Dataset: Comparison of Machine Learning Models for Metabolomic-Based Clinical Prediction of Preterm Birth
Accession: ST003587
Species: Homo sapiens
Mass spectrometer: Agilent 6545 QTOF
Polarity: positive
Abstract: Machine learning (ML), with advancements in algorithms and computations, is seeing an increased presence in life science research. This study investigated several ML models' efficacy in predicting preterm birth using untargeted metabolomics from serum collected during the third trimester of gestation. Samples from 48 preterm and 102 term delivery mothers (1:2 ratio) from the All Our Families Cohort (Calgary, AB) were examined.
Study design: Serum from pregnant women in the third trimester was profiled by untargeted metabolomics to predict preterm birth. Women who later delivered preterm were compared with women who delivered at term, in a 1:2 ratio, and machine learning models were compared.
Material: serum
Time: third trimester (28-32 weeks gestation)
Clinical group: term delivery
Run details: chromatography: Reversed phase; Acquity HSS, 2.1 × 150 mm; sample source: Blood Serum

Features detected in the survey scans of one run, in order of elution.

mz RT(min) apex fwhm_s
194.115 4.31 7.7e2 3
254.174 4.31 3.5e2 3
432.279 4.32 7.0e2 3
450.743 4.32 6.4e2 11
215.023 4.32 5.7e2 4
560.312 4.33 4.8e2 13
224.126 4.33 4.0e2 5
456.248 4.33 7.1e2 6
923.526 4.33 6.8e2 8
170.096 4.33 3.9e2 4
275.137 4.33 3.7e2 4
418.229 4.33 3.6e2 10
781.444 4.34 1.2e3 9
763.293 4.34 8.5e2 4
876.483 4.34 5.7e2 10
125.071 4.34 5.2e2 4
712.387 4.34 4.9e2 8
519.844 4.34 4.0e2 3
283.114 4.34 3.4e2 3
755.311 4.34 1.9e3 3
174.068 4.34 1.8e3 3
506.860 4.34 7.1e2 4
760.289 4.34 6.9e2 3
196.050 4.34 6.5e2 4
514.520 4.34 5.7e2 4
214.105 4.34 4.1e2 3
785.275 4.34 3.8e2 2
263.088 4.34 3.8e2 2
987.553 4.34 3.6e2 7
507.195 4.35 1.8e3 3
251.125 4.35 1.7e3 4
380.649 4.35 1.2e3 2
496.549 4.35 1.1e3 3
766.301 4.35 7.6e2 4
386.203 4.35 6.9e2 4
176.065 4.35 6.7e2 3
774.284 4.35 6.3e2 4
771.278 4.35 5.9e2 3
503.876 4.35 4.5e2 2
668.362 4.35 4.5e2 10
782.268 4.35 4.1e2 2
777.293 4.35 3.5e2 3
862.495 4.35 1.0e3 9
746.419 4.35 6.9e2 5
816.459 4.35 6.2e2 11
380.900 4.35 6.1e2 3
779.430 4.35 4.7e2 8
165.102 4.35 4.1e2 2
834.470 4.35 4.1e2 10
691.382 4.35 3.8e2 9
892.511 4.36 6.4e2 10
635.848 4.36 4.8e2 9
989.564 4.36 1.2e3 7
247.142 4.36 6.3e2 3
848.486 4.36 5.9e2 30
583.310 4.36 4.4e2 7
386.142 4.36 4.2e2 4
377.407 4.36 3.8e2 3
196.095 4.37 1.5e3 4
597.823 4.37 3.5e2 7
442.240 4.37 3.5e2 4
763.434 4.38 2.1e3 15
139.075 4.38 1.1e3 5
419.756 4.38 5.8e2 13
620.340 4.38 5.1e2 15
199.094 4.38 4.5e2 2
248.126 4.38 5.1e2 3
114.092 4.38 3.5e2 4
506.779 4.39 4.8e2 15
246.023 4.39 4.7e2 3
243.120 4.39 3.9e2 3
497.272 4.39 1.9e3 17
166.123 4.39 1.2e3 3
721.388 4.39 4.6e2 6
765.436 4.39 3.4e2 4
451.214 4.40 6.3e2 4
528.290 4.40 5.0e2 18
427.753 4.40 4.0e2 7
456.259 4.40 3.6e2 3
477.306 4.40 1.5e3 11
506.277 4.40 8.8e2 13
239.089 4.40 8.7e2 8
377.175 4.40 8.0e2 4
973.562 4.40 4.2e2 16
615.845 4.40 3.7e2 11
498.276 4.41 5.0e2 10
235.070 4.41 3.9e2 2
739.330 4.42 1.1e3 3
486.281 4.43 5.1e2 15
505.871 4.43 5.0e2 4
505.273 4.43 4.1e2 19
223.094 4.43 1.9e3 6
475.290 4.43 6.2e2 13
169.120 4.43 6.0e2 3
663.381 4.43 4.7e2 10
303.166 4.43 4.6e2 13
183.101 4.43 4.5e2 6
63.003 4.43 3.7e2 8
225.073 4.44 7.9e2 4
69.070 4.44 5.1e2 3
231.090 4.44 4.5e2 3
616.343 4.44 4.1e2 24
420.733 4.44 3.7e2 3
471.222 4.45 5.2e2 3
69.515 4.45 3.8e2 8
708.411 4.45 1.6e3 7
171.099 4.45 1.1e3 4
497.774 4.45 8.0e2 11
553.810 4.45 5.5e2 15
105.934 4.45 3.7e2 29
68.993 4.46 1.9e3 268
193.084 4.46 1.8e3 5
258.131 4.46 6.6e2 9
248.126 4.46 5.8e2 3
111.968 4.46 3.5e2 9
275.137 4.46 1.8e3 3
253.104 4.46 9.6e2 7
285.130 4.47 1.0e3 4
476.303 4.47 6.2e2 4
97.008 4.47 4.7e2 35
583.824 4.47 4.5e2 18
209.114 4.47 3.7e2 2
455.262 4.47 2.0e3 5
257.099 4.47 6.6e2 4
281.135 4.47 3.9e2 3
875.503 4.49 6.5e2 21
331.171 4.49 5.2e2 5
254.175 4.49 5.1e2 4
407.224 4.49 1.4e3 4
561.811 4.49 1.0e3 12
126.091 4.49 3.9e2 3
286.200 4.49 3.4e2 2
267.120 4.50 1.1e3 4
341.216 4.50 5.7e2 2
213.073 4.50 4.0e2 2
240.180 4.50 4.0e2 2
241.104 4.50 1.4e3 5
475.791 4.50 4.2e2 9
584.325 4.50 3.6e2 11
483.283 4.50 3.4e2 6
552.806 4.51 1.5e3 11
874.502 4.51 1.1e3 21
215.138 4.51 8.0e2 3
89.008 4.51 6.2e2 106
175.077 4.51 6.4e2 5
541.815 4.51 5.0e2 12
530.824 4.51 5.0e2 13
254.136 4.51 4.4e2 3
344.194 4.51 4.1e2 4
329.156 4.51 4.0e2 7
185.128 4.51 3.7e2 3
562.313 4.52 6.7e2 14
420.734 4.52 4.0e2 5
258.242 4.52 3.8e2 3
927.526 4.52 3.8e2 1
89.940 4.52 3.4e2 11
172.097 4.53 8.3e2 3
542.314 4.53 3.9e2 5
511.287 4.54 6.0e2 19
91.006 4.54 4.8e2 24
483.287 4.54 4.1e2 3
257.063 4.54 3.9e2 1
639.358 4.54 6.0e2 12
504.279 4.54 4.6e2 14
192.099 4.55 1.2e3 4
731.407 4.55 3.9e2 11
777.450 4.55 3.6e2 2
134.118 4.55 3.4e2 2
166.086 4.55 6.8e2 4
289.160 4.55 4.4e2 3
295.115 4.55 4.1e2 10
90.976 4.55 3.4e2 6
560.315 4.56 3.9e2 8
210.110 4.56 1.9e3 3
235.094 4.56 1.9e3 8
608.340 4.56 1.8e3 15
170.118 4.56 4.9e2 4
858.487 4.56 3.5e2 2
248.125 4.57 1.1e3 3
182.096 4.57 1.0e3 3
269.099 4.57 5.4e2 4
386.204 4.57 1.4e3 4
294.691 4.57 6.9e2 5
531.326 4.57 3.6e2 11
566.330 4.58 1.7e3 10
588.374 4.58 1.5e3 4
258.112 4.58 9.2e2 3
224.128 4.58 7.5e2 3
313.663 4.58 4.8e2 5
253.141 4.58 4.4e2 7
617.345 4.59 8.7e2 13
608.842 4.59 1.1e3 13
421.203 4.59 3.9e2 3
209.114 4.59 3.4e2 3
358.209 4.60 8.6e2 4
225.110 4.60 1.1e3 4
476.267 4.60 6.0e2 12
597.348 4.60 5.3e2 10
196.096 4.60 4.7e2 4
206.079 4.60 4.3e2 3
